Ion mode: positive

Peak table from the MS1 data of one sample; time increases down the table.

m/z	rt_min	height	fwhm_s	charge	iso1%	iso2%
176.972	3.54	7.9e1	4	-	-	-
365.067	3.54	6.5e1	3	-	-	-
467.114	3.54	6.5e1	4	-	-	-
514.223	3.55	9.5e1	5	-	-	-
677.321	3.55	8.9e1	3	-	-	-
595.177	3.55	7.3e1	7	-	-	-
782.226	3.55	6.3e1	3	-	-	-
433.119	3.56	1.3e2	4	-	-	-
427.160	3.57	9.2e1	2	-	-	-
114.961	3.57	6.4e1	15	-	-	-
389.222	3.57	5.4e1	4	-	-	-
137.966	3.57	5.3e1	18	-	-	-
130.160	3.58	1.3e2	3	-	-	-
141.961	3.58	1.0e2	16	-	-	-
113.966	3.59	1.0e2	19	-	-	-
147.933	3.59	5.4e1	10	-	-	-
140.996	3.60	9.1e1	14	-	-	-
128.953	3.60	5.1e1	8	-	-	-
145.956	3.61	1.0e2	19	-	-	-
184.987	3.62	1.5e2	19	-	-	-
369.120	3.62	1.1e2	4	-	-	-
386.123	3.62	6.6e1	3	-	-	-
142.994	3.62	4.5e1	3	-	-	-
268.107	3.63	8.3e1	3	-	-	-
568.032	3.63	7.3e1	3	-	-	-
706.325	3.63	5.6e1	6	-	-	-
192.068	3.63	5.4e1	5	-	-	-
147.046	3.64	1.8e2	4	-	-	-
158.964	3.64	1.3e2	20	-	-	-
782.234	3.64	6.7e1	6	-	-	-
101.010	3.64	5.6e1	15	-	-	-
182.966	3.64	5.3e1	4	-	-	-
353.137	3.65	1.2e2	3	-	-	-
337.140	3.65	7.1e1	3	-	-	-
229.155	3.65	1.2e2	3	-	-	-
376.107	3.65	8.8e1	6	-	-	-
392.080	3.66	1.4e2	4	-	-	-
840.171	3.66	4.6e1	4	-	-	-
743.964	3.67	2.0e2	4	-	-	-
795.154	3.67	1.8e2	6	-	-	-
918.144	3.67	1.3e2	4	1	62	-
847.138	3.67	9.9e1	4	-	-	-
654.099	3.67	4.7e1	7	-	-	-
747.242	3.68	2.0e2	4	-	-	-
742.637	3.68	1.8e2	3	-	-	-
744.484	3.68	1.8e2	4	-	-	-
440.154	3.68	1.7e2	3	-	-	-
1530.380	3.68	1.3e2	3	1	85	-
1880.025	3.68	1.1e2	3	2	117	-
1226.258	3.68	1.1e2	4	1	98	-
595.756	3.68	8.7e1	2	-	-	-
1049.345	3.68	8.7e1	3	-	-	-
1627.524	3.68	7.2e1	2	-	-	-
1536.883	3.68	7.1e1	3	1	115	-
782.200	3.68	6.4e1	3	-	-	-
1050.363	3.68	6.2e1	2	-	-	-
745.058	3.69	1.5e2	4	-	-	-
197.053	3.69	6.1e1	3	-	-	-
449.115	3.69	5.9e1	7	-	-	-
600.299	3.69	5.6e1	3	-	-	-
1609.351	3.69	5.2e1	3	-	-	-
309.121	3.69	4.7e1	5	-	-	-
843.161	3.70	2.4e2	5	-	-	-
794.147	3.70	1.9e2	6	-	-	-
836.164	3.70	1.6e2	4	-	-	-
768.184	3.70	1.4e2	5	2	82	-
869.122	3.70	9.1e1	7	1	33	57
837.155	3.70	8.3e1	4	-	-	-
1167.268	3.70	7.1e1	4	2	74	-
835.155	3.70	6.2e1	4	-	-	-
688.280	3.70	5.8e1	3	-	-	-
838.174	3.70	5.2e1	4	-	-	-
648.088	3.70	1.5e2	7	-	-	-
845.154	3.70	1.3e2	6	-	-	-
649.090	3.70	1.2e2	6	-	-	-
832.139	3.70	6.4e1	5	-	-	-
129.054	3.70	6.4e1	8	-	-	-
831.143	3.70	5.8e1	5	-	-	-
705.049	3.70	5.1e1	5	-	-	-
571.095	3.70	4.9e1	7	-	-	-
850.119	3.70	4.5e1	4	-	-	-
790.141	3.71	5.1e1	4	-	-	-
1220.231	3.72	2.1e2	3	1	60	76
652.105	3.72	8.7e1	5	-	-	-
492.003	3.72	4.6e1	2	-	-	-
481.992	3.73	2.4e2	3	-	-	-
182.066	3.73	1.7e2	3	-	-	-
1123.258	3.73	7.4e1	2	-	-	-
815.138	3.73	5.8e1	3	-	-	-
293.118	3.74	1.9e2	2	-	-	-
423.178	3.74	1.7e2	3	-	-	-
521.206	3.74	1.1e2	3	1	26	-
147.046	3.74	5.1e1	4	-	-	-
773.225	3.75	7.9e1	9	-	-	-
1184.281	3.76	1.7e2	4	1	118	61
875.165	3.76	1.6e2	3	-	-	-
866.125	3.76	1.6e2	3	1	53	66
877.166	3.76	1.1e2	2	1	55	-
592.137	3.76	6.3e1	3	-	-	-
831.172	3.76	6.3e1	4	-	-	-
667.122	3.76	2.4e2	2	-	-	-
538.329	3.76	1.5e2	3	-	-	-
829.177	3.76	1.4e2	2	-	-	-
440.045	3.76	1.3e2	3	-	-	-
608.148	3.76	1.2e2	2	-	-	-
236.991	3.76	1.1e2	2	-	-	-
668.135	3.76	9.5e1	4	-	-	-
146.065	3.76	8.2e1	53	-	-	-
404.158	3.76	6.6e1	3	-	-	-
1181.280	3.76	4.8e1	2	-	-	-
208.071	3.77	2.0e2	3	-	-	-
176.971	3.77	1.7e2	4	-	-	-
386.120	3.77	1.7e2	3	-	-	-
177.057	3.77	8.7e1	6	-	-	-
224.070	3.77	7.9e1	4	-	-	-
186.982	3.77	7.2e1	6	-	-	-
238.992	3.77	5.5e1	3	-	-	-
175.039	3.77	5.2e1	2	-	-	-
479.031	3.77	4.5e1	4	-	-	-
505.185	3.78	1.8e2	4	1	29	-
498.262	3.78	1.2e2	3	-	-	-
125.967	3.80	5.8e1	30	-	-	-
677.137	3.80	4.8e1	3	-	-	-
408.127	3.80	4.6e1	3	-	-	-
469.159	3.81	1.1e2	3	-	-	-
487.188	3.81	5.8e1	2	-	-	-
333.030	3.81	4.9e1	4	-	-	-
308.112	3.81	1.6e2	4	-	-	-
233.086	3.81	8.8e1	3	-	-	-
328.032	3.81	8.8e1	2	-	-	-
263.544	3.81	7.3e1	2	-	-	-
147.937	3.81	6.1e1	11	-	-	-
334.029	3.81	5.9e1	2	-	-	-
456.157	3.82	1.5e2	3	-	-	-
186.972	3.82	1.0e2	7	-	-	-
114.962	3.82	4.9e1	17	-	-	-
178.993	3.82	4.5e1	15	-	-	-
757.225	3.84	1.0e2	6	-	-	-
628.204	3.84	4.8e1	4	-	-	-
193.127	3.85	1.5e2	3	-	-	-
137.967	3.85	5.9e1	28	-	-	-
237.071	3.86	1.7e2	3	-	-	-
536.999	3.86	1.6e2	2	-	-	-
538.999	3.86	8.6e1	4	-	-	-
121.030	3.87	5.7e1	3	-	-	-
266.981	3.87	4.5e1	3	-	-	-
291.088	3.88	1.3e2	3	-	-	-
443.058	3.88	5.1e1	6	-	-	-
674.265	3.88	5.1e1	2	-	-	-
133.977	3.88	4.5e1	29	-	-	-
322.026	3.89	1.4e2	2	-	-	-
440.046	3.89	6.5e1	2	-	-	-
373.130	3.89	6.4e1	4	-	-	-
626.194	3.90	1.9e2	5	1	31	-
479.126	3.90	1.2e2	4	-	-	-
489.059	3.90	8.2e1	2	-	-	-
409.113	3.91	2.1e2	3	-	-	-
1053.214	3.91	1.8e2	2	1	52	-
404.157	3.91	1.7e2	3	1	26	-
225.077	3.91	1.5e2	4	-	-	-
209.154	3.91	1.1e2	4	-	-	-
743.241	3.91	5.6e1	5	-	-	-
615.175	3.92	1.4e2	3	-	-	-
503.034	3.92	6.9e1	5	-	-	-
717.075	3.92	6.3e1	4	-	-	-
521.031	3.92	6.2e1	4	-	-	-
548.054	3.92	5.7e1	4	-	-	-
1283.253	3.92	5.3e1	3	-	-	-
145.050	3.92	5.0e1	5	-	-	-
505.030	3.92	2.2e2	5	1	27	42
1115.194	3.92	2.2e2	3	1	48	62
1275.249	3.92	2.0e2	3	1	65	-
612.742	3.92	2.0e2	2	-	-	-
667.088	3.92	2.0e2	4	-	-	-
1888.424	3.92	1.7e2	2	-	-	-
303.052	3.92	1.7e2	4	-	-	-
649.125	3.92	1.5e2	3	-	-	-
1221.328	3.92	1.5e2	2	1	63	-
676.317	3.92	1.3e2	5	1	47	-
546.059	3.92	1.1e2	4	-	-	-
610.152	3.92	1.0e2	3	-	-	-
1113.179	3.92	8.5e1	2	1	53	-
660.089	3.92	8.0e1	5	-	-	-
610.641	3.92	7.2e1	4	-	-	-
737.048	3.92	6.0e1	3	-	-	-
544.062	3.92	4.6e1	4	-	-	-
638.125	3.93	1.3e2	3	2	69	-
665.082	3.93	1.3e2	5	1	45	-
291.177	3.93	1.1e2	3	-	-	-
705.087	3.93	8.2e1	3	-	-	-
703.067	3.93	6.4e1	4	-	-	-
301.036	3.93	5.8e1	4	-	-	-
739.053	3.93	5.5e1	4	-	-	-
465.101	3.93	5.0e1	5	-	-	-
587.085	3.93	4.9e1	4	-	-	-
399.995	3.93	4.8e1	5	-	-	-
706.325	3.94	2.3e2	3	1	38	-
690.334	3.94	8.4e1	6	-	-	-
652.811	3.94	5.3e1	2	-	-	-
354.120	3.96	1.8e2	3	-	-	-
